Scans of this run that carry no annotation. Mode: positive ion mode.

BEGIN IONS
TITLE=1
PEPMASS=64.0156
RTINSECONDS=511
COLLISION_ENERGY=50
54.0775 93
52.7438 84
49.0626 100
46.2450 97
41.0730 97
40.5097 90
END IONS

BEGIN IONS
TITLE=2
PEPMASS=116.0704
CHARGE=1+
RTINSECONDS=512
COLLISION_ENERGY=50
116.0704 23
70.0650 100
END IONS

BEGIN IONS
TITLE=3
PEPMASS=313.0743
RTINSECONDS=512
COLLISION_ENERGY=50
313.0735 54
232.0793 41
209.7938 15
199.0562 20
176.0659 40
165.1003 36
108.0821 18
62.9815 100
END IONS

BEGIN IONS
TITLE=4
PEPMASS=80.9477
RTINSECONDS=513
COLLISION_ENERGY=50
80.9476 100
73.6856 13
57.3834 14
55.5255 13
54.0337 29
40.2546 13
END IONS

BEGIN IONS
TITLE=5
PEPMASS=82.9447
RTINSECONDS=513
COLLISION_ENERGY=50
82.9451 100
79.3248 27
65.8065 29
64.6694 28
50.6092 27
48.2477 28
42.0337 62
END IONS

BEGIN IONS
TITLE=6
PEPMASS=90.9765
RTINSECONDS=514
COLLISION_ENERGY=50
68.8970 88
63.5625 100
63.4234 82
57.5713 97
47.3747 79
43.4436 92
END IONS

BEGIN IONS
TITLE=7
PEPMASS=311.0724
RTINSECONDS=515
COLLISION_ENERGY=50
293.0620 42
212.0171 100
200.9431 22
132.9873 50
END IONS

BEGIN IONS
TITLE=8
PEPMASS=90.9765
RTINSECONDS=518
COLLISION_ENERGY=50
87.3051 100
70.9195 100
69.3184 97
END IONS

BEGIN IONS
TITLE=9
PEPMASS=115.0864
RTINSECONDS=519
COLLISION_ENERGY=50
115.0870 6
70.0650 100
END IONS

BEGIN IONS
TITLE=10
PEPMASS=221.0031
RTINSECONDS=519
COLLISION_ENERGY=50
208.7678 38
176.0823 80
175.9957 38
162.8468 35
132.9871 96
122.8529 33
110.0715 100
110.0518 44
88.9457 35
86.0966 98
72.0807 74
63.9141 38
END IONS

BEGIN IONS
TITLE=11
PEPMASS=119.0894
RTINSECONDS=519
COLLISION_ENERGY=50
101.2774 18
81.6448 17
73.0841 100
72.0808 26
56.0576 37
46.5796 20
END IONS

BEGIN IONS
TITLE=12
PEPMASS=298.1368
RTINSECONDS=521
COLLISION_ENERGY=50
298.1352 100
165.0176 36
128.8463 33
110.0711 49
77.0934 35
END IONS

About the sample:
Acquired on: Thermo Orbitrap Exploris 240
Run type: pooled QC
Run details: material: Bacterial cells
Dataset: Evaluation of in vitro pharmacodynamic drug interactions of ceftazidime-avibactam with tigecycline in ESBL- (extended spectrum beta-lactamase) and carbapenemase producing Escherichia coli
